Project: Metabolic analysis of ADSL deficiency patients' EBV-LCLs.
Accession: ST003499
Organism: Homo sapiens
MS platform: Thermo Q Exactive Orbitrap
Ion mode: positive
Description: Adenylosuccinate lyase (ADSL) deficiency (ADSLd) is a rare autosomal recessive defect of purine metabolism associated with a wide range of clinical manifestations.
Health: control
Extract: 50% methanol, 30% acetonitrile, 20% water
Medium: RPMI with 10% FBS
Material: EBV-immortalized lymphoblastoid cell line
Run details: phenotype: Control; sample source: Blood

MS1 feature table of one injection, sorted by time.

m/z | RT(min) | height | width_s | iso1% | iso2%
127.050 | 15.67 | 2.1e5 | 403 | - | -
120.102 | 15.67 | 2.1e5 | 218 | - | -
318.264 | 15.67 | 1.1e5 | 32 | - | -
172.133 | 15.67 | 9.4e4 | 278 | - | -
202.144 | 15.67 | 9.0e4 | 10 | - | -
226.144 | 15.67 | 8.2e4 | 89 | - | -
238.898 | 15.69 | 1.4e5 | 196 | - | -
149.100 | 15.69 | 1.2e5 | 333 | - | -
154.044 | 15.69 | 8.4e4 | 200 | - | -
151.112 | 15.69 | 7.9e4 | 195 | - | -
621.194 | 15.71 | 2.4e5 | 6 | - | -
115.075 | 15.71 | 1.0e5 | 60 | - | -
175.057 | 15.73 | 1.8e5 | 19 | - | -
177.119 | 15.73 | 9.1e4 | 19 | - | -
178.107 | 15.73 | 8.3e4 | 223 | - | -
175.111 | 15.75 | 8.5e5 | 13 | - | -
175.109 | 15.75 | 2.8e5 | 14 | - | -
710.649 | 15.75 | 1.1e5 | 25 | - | -
196.133 | 15.75 | 8.5e4 | 8 | - | -
130.098 | 15.77 | 5.9e5 | 18 | - | -
158.092 | 15.77 | 5.1e5 | 19 | - | -
70.064 | 15.77 | 1.8e5 | 16 | - | -
134.081 | 15.77 | 1.3e5 | 306 | - | -
157.109 | 15.77 | 1.0e5 | 20 | - | -
117.091 | 15.77 | 8.7e4 | 152 | - | -
349.230 | 15.79 | 2.3e5 | 11 | - | -
127.098 | 15.79 | 2.1e5 | 20 | - | -
145.108 | 15.79 | 1.8e5 | 19 | - | -
219.083 | 15.79 | 1.6e5 | 15 | - | -
292.198 | 15.79 | 1.0e5 | 10 | - | -
215.023 | 15.79 | 9.9e4 | 331 | - | -
112.039 | 15.79 | 8.2e4 | 5 | - | -
344.228 | 15.82 | 4.0e5 | 412 | - | -
197.101 | 15.82 | 3.7e5 | 18 | - | -
368.196 | 15.82 | 2.3e5 | 15 | - | -
175.105 | 15.84 | 2.0e5 | 10 | - | -
621.443 | 15.84 | 1.9e5 | 9 | - | -
156.138 | 15.84 | 1.5e5 | 403 | - | -
476.307 | 15.84 | 1.4e5 | 332 | - | -
621.068 | 15.84 | 1.0e5 | 14 | - | -
175.129 | 15.86 | 5.3e5 | 10 | - | -
175.131 | 15.86 | 2.0e5 | 13 | - | -
175.182 | 15.86 | 2.0e5 | 13 | - | -
827.754 | 15.86 | 1.5e5 | 15 | - | -
169.097 | 15.86 | 1.1e5 | 116 | - | -
270.148 | 15.86 | 9.6e4 | 15 | - | -
242.139 | 15.86 | 9.1e4 | 4 | - | -
123.040 | 15.88 | 6.2e5 | 277 | - | -
388.254 | 15.88 | 3.1e5 | 400 | - | -
320.243 | 15.88 | 1.6e5 | 303 | - | -
168.123 | 15.88 | 1.3e5 | 175 | - | -
257.933 | 15.88 | 1.1e5 | 13 | - | -
211.108 | 15.88 | 8.4e4 | 69 | - | -
712.360 | 15.88 | 8.1e4 | 9 | - | -
212.104 | 15.90 | 2.0e5 | 32 | - | -
160.181 | 15.90 | 1.9e5 | 243 | - | -
360.047 | 15.90 | 1.4e5 | 267 | - | -
210.170 | 15.90 | 1.2e5 | 27 | - | -
188.128 | 15.90 | 1.0e5 | 327 | - | -
175.088 | 15.90 | 8.1e4 | 10 | - | -
98.984 | 15.92 | 3.7e5 | 10 | - | -
149.023 | 15.92 | 3.7e5 | 405 | - | -
176.092 | 15.92 | 1.9e5 | 393 | - | -
155.082 | 15.94 | 9.6e4 | 192 | - | -
165.068 | 15.96 | 9.9e4 | 223 | - | -
712.219 | 15.96 | 8.1e4 | 17 | - | -
168.066 | 15.96 | 8.0e4 | 38 | - | -
139.050 | 15.98 | 1.5e5 | 116 | - | -
117.066 | 15.98 | 1.2e5 | 95 | - | -
180.044 | 16.03 | 7.0e5 | 306 | - | -
189.135 | 16.03 | 6.2e5 | 14 | - | -
212.110 | 16.05 | 8.2e4 | 23 | - | -
191.128 | 16.07 | 8.4e4 | 133 | - | -
183.113 | 16.09 | 8.6e4 | 31 | - | -
184.133 | 16.11 | 8.4e4 | 179 | - | -
828.590 | 16.13 | 1.3e5 | 13 | - | -
329.013 | 16.15 | 1.4e5 | 20 | - | -
98.984 | 16.20 | 4.1e5 | 11 | - | -
254.139 | 16.20 | 8.0e4 | 131 | - | -
253.180 | 16.22 | 2.5e5 | 395 | - | -
172.097 | 16.22 | 2.2e5 | 390 | - | -
193.095 | 16.22 | 1.4e5 | 116 | - | -
186.113 | 16.22 | 1.3e5 | 388 | - | -
140.071 | 16.22 | 9.0e4 | 16 | - | -
712.362 | 16.22 | 8.1e4 | 22 | - | -
196.097 | 16.24 | 8.8e4 | 83 | - | -
251.164 | 16.24 | 8.4e4 | 126 | - | -
141.051 | 16.26 | 1.9e5 | 191 | - | -
182.081 | 16.26 | 1.0e5 | 128 | - | -
146.165 | 16.28 | 8.5e5 | 123 | - | -
164.067 | 16.28 | 7.0e5 | 298 | - | -
212.106 | 16.28 | 1.9e5 | 79 | - | -
166.065 | 16.28 | 1.2e5 | 121 | - | -
219.190 | 16.28 | 1.2e5 | 47 | - | -
85.051 | 16.28 | 8.5e4 | 133 | - | -
212.081 | 16.28 | 8.2e4 | 14 | - | -
124.041 | 16.30 | 8.5e4 | 148 | - | -
337.899 | 16.32 | 1.5e5 | 15 | - | -
182.118 | 16.34 | 9.4e4 | 98 | - | -
98.984 | 16.43 | 4.3e5 | 9 | - | -
